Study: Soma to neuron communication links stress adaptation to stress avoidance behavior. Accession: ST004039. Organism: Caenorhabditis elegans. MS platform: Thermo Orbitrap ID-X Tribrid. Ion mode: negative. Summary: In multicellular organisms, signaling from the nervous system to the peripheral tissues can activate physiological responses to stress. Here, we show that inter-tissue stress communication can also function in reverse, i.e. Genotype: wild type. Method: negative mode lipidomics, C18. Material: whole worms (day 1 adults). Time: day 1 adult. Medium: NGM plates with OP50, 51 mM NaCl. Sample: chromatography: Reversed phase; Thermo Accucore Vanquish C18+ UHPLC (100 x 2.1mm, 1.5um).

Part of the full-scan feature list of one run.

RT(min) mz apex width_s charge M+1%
2.15 328.2492 1.0e6 12 1 18
2.18 500.2779 6.0e5 8 - -
2.23 602.3461 5.4e5 14 1 34
2.30 307.1221 1.6e6 12 1 8
2.33 438.2623 5.0e5 8 - -
2.35 361.1325 4.1e5 12 1 10
2.38 540.3304 8.2e5 9 1 34
2.45 476.2779 3.2e6 8 1 26
2.50 578.3461 1.4e6 11 1 33
2.50 354.2646 4.8e5 12 1 19
2.53 438.2623 7.3e5 6 1 22
2.66 271.2278 4.1e5 12 1 20
2.73 342.2647 3.8e6 12 1 21
2.76 404.2803 7.3e5 12 1 28
2.78 464.2780 1.6e6 8 1 26
2.81 299.2591 1.0e6 18 1 22
2.83 502.2936 9.6e5 8 1 29
2.86 566.3461 2.5e6 9 1 29
2.86 439.2851 1.4e6 32 1 29
2.86 604.3618 4.2e5 12 1 33
2.88 435.1513 1.2e6 12 1 21
2.94 301.1661 1.3e7 12 1 13
2.94 361.1870 6.6e6 12 1 14
2.94 302.1653 9.7e5 11 1 18
2.94 347.1712 4.7e5 14 1 21
2.96 380.2804 4.9e5 12 1 38
2.99 458.8538 4.3e5 11 - -
3.01 473.2825 1.8e6 6 1 30
3.01 464.2780 1.2e6 6 1 21
3.06 435.2750 9.6e5 12 1 26
3.19 356.2803 9.1e5 9 1 18
3.19 287.2016 4.9e5 12 1 23
3.21 478.2936 1.8e7 8 1 25
3.21 374.2909 1.4e6 11 1 21
3.21 314.2700 1.4e6 11 1 19
3.21 560.2967 4.4e5 8 - -
3.24 275.2015 1.8e6 12 1 22
3.27 441.2028 3.5e6 6 1 29
3.29 587.4057 9.9e6 11 1 31
3.29 580.3618 3.5e6 9 1 33
3.29 452.2779 2.5e6 6 1 25
3.29 586.3995 6.7e5 9 - -
3.32 310.2386 5.5e5 11 1 25
3.34 299.2015 1.3e6 11 1 25
3.44 478.2935 5.8e6 8 1 25
3.44 485.3375 2.7e6 6 1 23
3.47 475.3273 2.9e6 9 1 28
3.47 506.2885 2.5e6 6 1 27
3.49 251.2015 9.7e5 9 1 21
3.49 504.3092 7.4e5 6 1 29
3.52 568.3617 1.0e6 8 1 32
3.54 509.1701 4.1e5 8 1 34
3.57 297.2434 1.2e6 111 - -
3.57 421.1537 4.5e5 12 - -
3.62 301.2173 8.7e7 8 1 21
3.62 466.2936 5.0e6 8 1 25
3.62 257.2273 2.2e6 8 1 17
3.62 383.2200 1.9e6 9 1 20
3.62 603.4416 8.9e5 6 1 45
3.62 646.5050 8.7e5 6 1 45
3.62 339.2901 8.0e5 38 1 28
3.65 404.3014 4.3e6 6 1 25
3.65 312.2543 3.3e6 8 1 19
3.65 344.2803 1.2e6 6 1 23
3.70 299.2590 5.8e5 15 1 20
3.70 413.2905 4.6e5 14 1 19
3.72 289.2172 6.0e5 9 1 20
3.75 277.2172 9.7e6 9 1 19
3.75 695.3113 9.4e6 8 1 39
3.75 698.2859 4.1e5 6 1 42
3.77 341.2694 4.0e6 8 1 23
3.77 503.2138 4.3e5 9 1 36
3.80 594.3774 2.9e6 6 1 30
3.82 381.3370 6.9e5 33 - -
3.85 265.2171 1.3e6 8 1 17
3.90 492.3091 1.9e6 6 1 26
3.95 303.2328 2.0e7 8 1 22
3.95 385.2356 5.1e5 9 1 21
4.00 582.3774 5.2e5 6 1 33
4.00 431.3161 4.8e5 6 - -
4.03 253.2172 6.6e6 8 1 17
4.08 375.1845 3.7e6 12 1 10
4.08 401.2904 9.0e5 14 1 22
4.08 291.2328 6.2e5 8 1 23
4.10 489.3429 1.8e6 8 1 32
4.13 480.3091 5.4e6 6 1 26
4.20 916.5325 6.8e5 11 1 57
4.23 279.2329 3.6e7 6 1 19
4.23 361.2356 1.0e6 6 1 18
4.28 389.2904 1.6e6 8 1 22
4.30 478.3298 7.7e5 6 1 29
4.35 422.3500 2.9e6 8 1 26
4.35 415.3061 1.2e6 15 1 28
4.41 503.2139 1.6e6 8 1 29
4.48 464.3143 6.4e6 6 1 24
4.48 894.5493 4.5e5 12 1 52
4.51 305.2486 2.0e7 8 1 21
4.51 396.2177 2.6e6 8 1 27
4.51 387.2514 5.7e5 8 1 28
4.58 466.3300 4.2e6 6 1 24
4.58 494.3248 6.7e5 6 1 26
4.61 267.2329 4.4e7 8 1 18
4.61 349.2357 1.3e6 8 1 19
4.71 293.2485 8.2e5 9 1 20
4.76 423.3840 4.9e5 52 1 33
4.79 495.1725 5.3e5 17 1 29
4.86 255.2330 1.6e8 8 1 16
4.86 337.2360 3.3e6 8 1 19
4.86 511.4730 1.0e6 6 1 34
4.86 273.0980 5.7e5 12 - -
4.86 317.1605 5.0e5 776 - -
4.89 255.2259 8.2e5 6 - -
4.89 255.2418 8.0e5 9 - -
4.89 329.1605 4.1e5 58 - -
4.96 281.2486 8.4e7 8 1 19
4.96 363.2514 2.2e6 8 1 26
4.96 295.2642 4.6e5 9 1 21
4.99 281.2404 5.6e5 6 - -
5.01 478.3300 5.1e5 6 - -
5.04 429.3219 7.8e5 8 1 24
5.12 508.3407 8.7e5 6 1 32
5.22 307.2642 4.3e6 6 1 22
5.22 383.3528 5.0e5 8 1 27
5.32 269.2486 1.3e7 8 1 16
5.32 351.2514 4.9e5 8 1 15
5.37 417.3220 1.3e7 8 1 24
5.50 269.2486 5.8e6 8 1 18
5.50 896.5648 8.6e5 9 1 55
5.50 856.5123 4.7e5 9 1 49
5.55 413.3270 4.6e5 8 1 28
5.57 295.2642 4.2e6 8 1 19
5.67 355.3215 4.8e5 11 1 24
5.75 832.5127 4.5e5 12 1 48
5.83 295.2642 3.4e7 6 1 19
5.83 377.2670 1.0e6 8 1 26
5.85 797.4390 9.4e5 6 1 56
5.98 870.5279 1.4e6 8 1 58
6.00 753.4495 6.4e5 8 1 54
6.05 443.2473 2.7e7 9 1 21
6.05 525.2503 4.8e5 9 1 41
6.08 858.5278 4.5e6 11 1 56
6.23 283.2539 9.1e5 9 - -
6.26 283.2642 1.6e8 9 1 19
6.26 365.2670 3.9e6 9 1 22
6.26 567.5356 1.6e6 8 1 45
6.26 447.2700 4.3e5 9 1 30
6.28 283.2722 1.2e6 8 - -
6.28 401.3269 1.2e6 8 1 21
6.31 309.2798 3.2e6 8 1 22
6.31 910.5805 4.1e5 8 1 61
6.36 846.5278 5.1e5 8 1 48
6.36 411.3477 5.0e5 9 1 29
6.46 834.5284 1.1e6 11 1 47
6.49 409.3684 2.9e6 8 1 30
6.61 884.5439 2.6e7 11 1 56
6.69 538.4111 5.2e6 8 1 34
6.77 346.1770 1.8e6 8 1 17
6.79 564.3441 4.3e6 9 1 38
6.79 517.2660 8.5e5 11 1 29
6.87 297.2799 1.9e6 9 1 22
6.87 810.5071 6.4e5 8 1 48
6.89 872.5436 1.0e6 9 1 54
6.99 441.3584 4.6e5 8 1 28
7.02 782.4760 1.5e6 9 1 48
7.04 860.5437 1.2e7 11 1 53
7.09 822.5284 7.5e5 9 1 55
7.15 297.2799 3.0e6 9 1 22
7.20 848.5438 1.4e6 11 1 58
7.20 563.2353 8.5e5 11 1 31
7.22 383.3529 7.5e5 11 1 25
7.25 425.3635 1.0e7 8 1 29
7.30 886.5594 1.2e7 12 1 54
7.40 798.5286 7.2e5 17 1 49
7.42 881.5175 3.2e6 6 1 54
7.45 810.5284 3.5e6 8 1 48
7.50 409.3110 1.8e6 9 1 34
7.50 758.4760 1.3e6 8 1 46
7.53 323.2955 6.2e5 8 1 22
7.63 836.5437 3.7e6 14 1 52
7.63 874.5595 6.3e5 12 1 54
7.65 886.5593 8.9e6 9 1 55
7.81 784.4917 1.4e6 8 1 55
7.86 812.5442 4.9e5 12 1 56
7.93 708.4605 6.4e5 9 1 47
7.93 786.5282 4.4e5 9 1 41
8.01 862.5594 1.4e7 14 1 55
8.03 888.5748 1.1e6 9 1 55
8.06 794.4971 5.0e5 8 1 45
8.08 824.5440 9.8e6 9 1 49
8.14 820.5127 9.0e5 8 1 46
8.14 337.3112 5.7e5 8 1 24
8.16 311.2956 8.6e6 8 1 20
8.19 812.5441 1.3e6 11 1 51
8.24 437.3997 1.1e6 9 1 33
8.24 869.5173 6.5e5 8 1 50
8.24 777.4705 6.3e5 8 1 48
8.26 439.4153 4.2e5 9 1 30
8.29 838.5593 3.0e6 12 1 52
8.29 382.3325 5.1e5 9 1 27
8.31 800.5441 1.4e6 9 1 50
